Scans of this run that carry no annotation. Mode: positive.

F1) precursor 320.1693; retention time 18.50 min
100.0473:100.0% 101.0440:7.6% 122.9529:5.3% 125.0618:9.7% 133.0403:3.0% 152.8946:3.3% 168.9152:4.9% 169.9123:2.0% 171.0689:10.4% 178.8745:10.8% 196.9577:9.9% 202.9022:8.9% 222.8635:2.2% 222.9314:2.1%

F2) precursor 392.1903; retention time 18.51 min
100.0489:100.0% 101.0456:22.4% 118.9162:21.2% 154.0831:23.9% 167.0786:42.6% 171.0731:22.8% 181.0820:13.9% 187.0319:44.3% 196.0541:25.9% 196.9256:24.0% 215.8627:20.2% 232.8675:45.7% 240.9120:16.1% 241.1324:21.6% 263.1196:24.9% 267.8420:49.7% 286.7816:18.5% 329.7811:21.2%

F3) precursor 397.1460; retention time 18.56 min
108.0411:17.1% 112.0813:14.5% 132.0500:43.3% 160.9699:28.2% 161.0592:100.0% 162.9042:37.4% 164.8481:18.1% 176.8728:28.4% 178.0277:30.6% 196.0091:15.0% 196.8710:19.6% 197.8711:54.7% 208.8483:12.9% 213.0786:27.2% 250.8215:17.5% 264.8776:17.2% 272.8440:13.2% 305.8284:22.5%

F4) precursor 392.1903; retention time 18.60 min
100.0496:100.0% 101.9483:14.9% 122.0561:12.5% 123.0094:16.7% 139.0808:54.4% 140.9144:28.2% 147.1097:9.5% 152.8969:41.8% 155.0927:13.5% 183.0807:15.4% 202.9507:19.4% 233.8647:16.4% 238.2743:25.1% 252.8214:11.5% 252.8957:32.8% 274.8177:18.7% 290.8206:34.7% 364.1218:14.8%

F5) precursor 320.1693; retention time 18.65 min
100.0477:100.0% 101.0511:17.4% 113.9680:4.9% 125.0613:13.2% 130.0814:8.4% 146.9437:4.3% 147.0747:6.8% 152.9165:5.1% 157.9637:11.1% 159.0772:7.7% 159.8985:8.4% 160.9067:3.3% 171.0622:23.9% 172.8605:5.0% 184.9087:4.3% 202.9123:8.6% 218.8819:8.5% 232.8638:5.5%

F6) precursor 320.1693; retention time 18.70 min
100.0482:100.0% 125.0558:25.8% 125.0823:9.5% 136.9331:20.1% 139.0335:41.1% 141.0702:42.8% 143.0340:20.7% 156.8870:19.1% 170.9010:21.0% 172.0581:10.5% 194.9168:18.1% 202.9064:14.9% 211.2366:7.0% 227.0896:12.1% 240.8429:39.9% 252.0722:55.9% 266.8589:7.3% 282.0484:7.0%

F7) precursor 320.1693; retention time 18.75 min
100.0484:100.0% 100.0969:4.9% 101.0565:2.4% 113.0330:12.7% 113.0551:8.1% 125.0563:3.2% 136.9229:7.6% 142.9412:6.5% 157.1035:4.6% 163.0905:8.4% 194.0804:2.6% 198.8884:2.6% 200.9226:2.4% 202.9095:19.4% 205.0700:10.1% 220.9128:7.0% 240.8504:15.9% 283.8404:4.0%

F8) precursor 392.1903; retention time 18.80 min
100.0476:100.0% 106.0284:10.7% 116.0595:22.3% 120.0714:15.6% 120.0938:9.1% 136.0585:15.1% 137.0625:11.4% 172.0208:21.1% 173.0911:9.1% 174.0648:13.3% 178.0412:10.1% 184.9201:21.3% 186.0733:13.9% 192.8629:17.3% 198.8996:11.6% 232.8664:28.5% 245.8613:18.0% 332.8902:19.2%

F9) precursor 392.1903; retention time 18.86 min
100.0469:100.0% 108.0369:9.4% 120.0462:13.4% 126.0583:11.5% 136.0652:14.0% 146.9460:9.5% 156.8824:13.6% 187.0774:28.7% 216.8906:17.8% 220.9202:15.3% 232.8685:31.5% 242.8579:11.0% 257.8423:11.0% 260.8744:20.3% 269.8239:10.6% 274.8260:34.6% 286.7727:11.0% 308.1693:11.4%

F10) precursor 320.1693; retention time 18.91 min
100.0465:100.0% 100.9278:7.7% 101.0566:42.0% 102.1112:7.6% 119.0455:10.9% 119.0842:40.7% 125.0649:33.1% 128.9130:14.0% 137.0679:11.0% 138.9678:7.9% 142.9115:14.1% 159.9007:19.7% 171.0582:13.4% 180.8946:10.8% 184.9468:10.2% 202.9006:32.5% 212.8662:32.7% 256.8188:8.6%

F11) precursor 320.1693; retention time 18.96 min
100.0454:100.0% 100.9341:12.7% 114.8716:16.2% 115.0452:7.4% 119.0618:13.2% 122.9456:7.8% 133.0614:22.5% 141.8955:11.8% 152.0653:21.4% 168.8995:8.9% 182.9091:6.9% 197.8603:18.8% 220.9083:30.6% 244.8691:5.8% 251.8250:14.8% 273.0698:10.8% 273.1116:6.8% 278.8674:14.6%

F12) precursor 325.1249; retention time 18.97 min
136.0719:37.5% 150.9184:30.2% 151.0852:4.1% 162.9034:14.1% 172.8829:4.5% 183.9819:8.9% 188.9090:4.3% 202.9113:100.0% 203.0939:6.4% 219.0300:11.8% 219.0644:4.8% 225.1793:4.7% 253.9979:3.4% 259.9735:4.0% 264.8891:4.8% 266.0222:23.0% 266.0589:13.6% 309.9427:4.7%

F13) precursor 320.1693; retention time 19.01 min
100.0471:100.0% 106.8707:5.6% 115.0551:5.7% 121.0595:10.4% 128.8714:17.6% 129.8752:4.4% 136.0545:28.8% 147.9617:17.6% 150.8581:6.0% 152.8973:7.8% 162.9219:15.9% 183.9057:7.3% 198.1392:8.9% 202.9138:5.2% 215.8727:5.4% 230.1405:6.1% 256.8242:4.7% 274.7725:11.3%

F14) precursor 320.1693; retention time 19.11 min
100.0477:100.0% 100.0816:22.1% 101.0408:20.3% 112.9725:25.6% 118.9207:32.0% 125.0635:28.7% 128.9498:47.9% 130.9100:12.0% 133.0617:39.2% 150.9066:25.4% 155.9768:11.6% 157.0683:35.8% 182.9051:35.8% 184.9033:46.8% 192.9210:22.5% 202.9069:14.9% 244.8851:39.5% 263.0991:17.0%

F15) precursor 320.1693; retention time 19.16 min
100.0444:100.0% 100.1069:5.0% 101.0497:8.6% 102.0484:18.3% 102.0981:3.2% 119.0798:8.3% 128.0371:4.1% 132.0587:3.5% 137.0048:5.2% 140.9575:7.0% 152.8999:16.9% 183.9192:11.4% 184.8962:12.9% 200.9261:12.2% 202.9084:19.0% 214.8570:26.0% 220.9114:4.5% 241.7971:5.9%

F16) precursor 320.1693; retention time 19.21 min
100.0450:100.0% 129.8804:46.5% 131.1604:11.2% 134.8885:25.8% 142.9800:24.6% 165.9843:46.9% 170.0936:27.8% 171.0610:18.2% 182.9083:18.4% 183.9110:9.1% 184.9029:17.3% 196.8732:14.7% 202.9104:37.8% 203.0883:14.0% 211.1459:10.5% 231.8500:9.1% 276.8326:14.0% 311.7891:28.7%

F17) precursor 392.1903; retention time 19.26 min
100.0483:100.0% 109.0954:33.7% 112.9878:18.7% 122.9650:7.1% 125.0593:10.6% 127.0401:11.1% 136.0569:21.7% 139.0016:29.6% 147.0267:10.8% 186.9089:6.5% 190.8405:13.9% 256.8310:12.9% 258.8627:18.7% 274.8364:17.4% 289.8136:5.2% 292.8231:14.2% 349.1852:22.7% 359.2930:5.2%

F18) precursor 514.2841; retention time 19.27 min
100.0433:52.7% 127.0686:19.7% 135.9569:8.2% 136.0569:7.3% 161.0930:5.6% 189.0147:33.4% 213.1228:8.0% 215.1251:100.0% 217.1367:52.1% 242.1447:8.8% 277.9496:14.9% 279.0606:32.1% 306.2982:6.6% 309.8022:8.8% 320.8593:14.2% 350.8116:74.2% 429.1672:13.8% 471.2222:8.0%

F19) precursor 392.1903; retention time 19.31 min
100.0475:100.0% 109.0808:36.6% 112.9863:42.4% 115.0650:21.1% 117.0642:57.4% 117.1090:15.8% 127.0371:34.2% 131.0846:15.7% 136.0607:35.6% 136.9351:25.8% 163.0711:40.2% 167.1220:44.9% 185.0169:20.5% 258.8662:21.9% 270.8126:33.3% 274.8445:49.0% 276.8800:36.6% 288.8103:33.7%

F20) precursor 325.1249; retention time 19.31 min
113.9872:20.7% 115.0882:57.5% 131.9756:43.4% 140.9078:15.9% 140.9471:20.8% 152.8868:16.7% 160.0163:15.7% 163.1228:20.6% 164.9189:54.2% 180.8732:30.4% 181.9472:17.7% 202.8982:25.3% 220.8698:20.7% 220.9087:100.0% 220.9642:15.2% 222.8810:24.0% 238.9299:15.2% 293.8440:17.5%

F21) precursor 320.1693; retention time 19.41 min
100.0477:100.0% 101.0446:14.8% 105.0786:15.1% 125.0540:7.0% 125.1086:10.9% 133.1003:34.4% 136.9372:15.3% 137.0703:24.8% 141.9067:8.4% 159.8951:11.5% 171.0679:31.6% 173.9386:24.8% 184.8970:14.9% 202.9001:26.0% 215.8561:21.3% 220.9062:10.6% 262.8958:7.4% 292.1750:8.9%

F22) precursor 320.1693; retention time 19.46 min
100.0482:100.0% 101.0590:28.6% 101.1140:11.6% 105.0702:17.5% 111.0436:15.4% 112.9146:16.1% 112.9690:4.9% 137.1402:5.7% 144.9200:12.3% 148.1049:39.1% 159.0972:7.7% 172.9331:35.1% 186.8970:7.8% 202.9088:24.4% 204.8583:8.2% 222.8574:9.1% 241.1066:10.4% 309.6815:7.1%

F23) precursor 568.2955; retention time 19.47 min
100.0465:100.0% 130.1142:23.9% 157.0943:15.0% 179.0914:15.8% 216.1011:69.1% 235.0602:25.4% 265.0388:66.7% 266.9073:26.8% 272.0634:27.5% 278.1141:39.7% 285.1258:36.1% 351.1055:11.6% 381.8230:51.8% 384.7965:9.9% 387.1079:11.5% 455.7090:9.8% 514.3870:13.0% 540.1334:23.5%

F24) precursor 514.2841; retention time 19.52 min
100.0470:100.0% 109.0588:31.8% 173.1198:19.7% 181.1924:5.2% 215.1237:7.0% 227.0293:8.8% 244.8670:9.6% 248.9025:13.5% 259.1564:19.4% 274.8714:51.4% 277.7239:7.8% 320.8175:8.2% 326.0717:20.3% 349.7734:7.5% 446.7253:12.4% 454.2457:26.0% 477.6867:18.3% 499.6530:4.8%

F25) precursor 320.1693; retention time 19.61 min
100.0468:100.0% 102.9619:11.2% 121.0981:10.6% 130.8888:9.7% 140.9198:5.5% 143.0856:19.3% 144.9187:6.7% 149.9194:4.2% 164.8241:4.7% 171.0633:3.7% 173.1259:6.1% 181.0200:4.3% 187.0264:4.3% 200.9288:11.4% 202.9093:16.6% 219.2429:8.9% 237.0464:4.0% 248.0980:5.9%

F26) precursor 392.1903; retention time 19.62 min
100.0477:100.0% 108.0451:19.3% 118.9192:15.4% 120.0785:22.4% 122.0607:11.4% 125.0269:21.9% 136.0581:38.5% 192.8471:17.1% 198.8846:13.7% 202.9150:25.7% 208.0734:35.9% 233.0837:16.8% 245.1252:37.9% 253.9543:21.9% 255.8388:29.3% 258.8544:36.3% 275.2117:16.2% 286.7993:18.2%

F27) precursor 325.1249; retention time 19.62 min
125.9019:8.3% 140.9090:24.4% 160.0376:14.5% 178.9404:100.0% 179.0313:6.6% 181.0651:8.3% 186.9180:66.5% 187.9156:27.7% 201.8461:7.7% 207.8107:9.4% 214.8506:36.4% 220.9138:19.5% 222.8741:26.7% 223.0541:11.3% 238.8725:12.8% 246.8769:23.8% 254.7224:11.4% 308.2089:87.4%

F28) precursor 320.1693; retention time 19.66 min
100.0458:100.0% 101.0561:18.3% 103.9529:20.8% 128.9405:24.8% 141.0421:13.5% 149.0145:19.2% 149.0464:10.4% 152.9080:28.6% 153.0276:9.9% 159.9314:14.1% 161.0945:22.4% 185.0163:7.8% 186.0913:50.0% 192.8687:12.0% 198.9279:10.8% 202.9018:13.2% 211.8504:5.8% 214.9890:8.5%

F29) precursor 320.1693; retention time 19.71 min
100.0434:100.0% 107.0524:5.8% 120.9857:14.5% 126.0693:4.4% 130.8987:5.0% 158.8788:6.9% 171.0587:7.1% 178.8574:4.1% 184.8955:25.8% 186.9365:22.8% 202.9050:42.7% 203.2435:3.0% 216.1146:3.5% 220.8778:9.2% 245.1586:7.9% 246.9903:6.8% 256.8183:6.3% 256.9018:3.1%

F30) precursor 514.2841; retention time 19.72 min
100.0542:10.5% 109.0980:10.7% 117.0517:15.6% 129.1118:9.4% 152.9766:18.4% 161.0829:5.9% 214.1452:10.6% 244.1219:6.5% 271.1436:21.9% 288.7576:18.9% 311.1764:15.7% 322.7402:5.9% 348.7706:9.0% 376.6596:100.0% 376.7742:16.1% 376.8845:26.3% 377.0511:6.6% 384.7610:7.5%

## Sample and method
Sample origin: Homo sapiens
Instrument: 6530 QTOF
Time: 0 h
Dataset: sildenafil human invitro metabolites as time
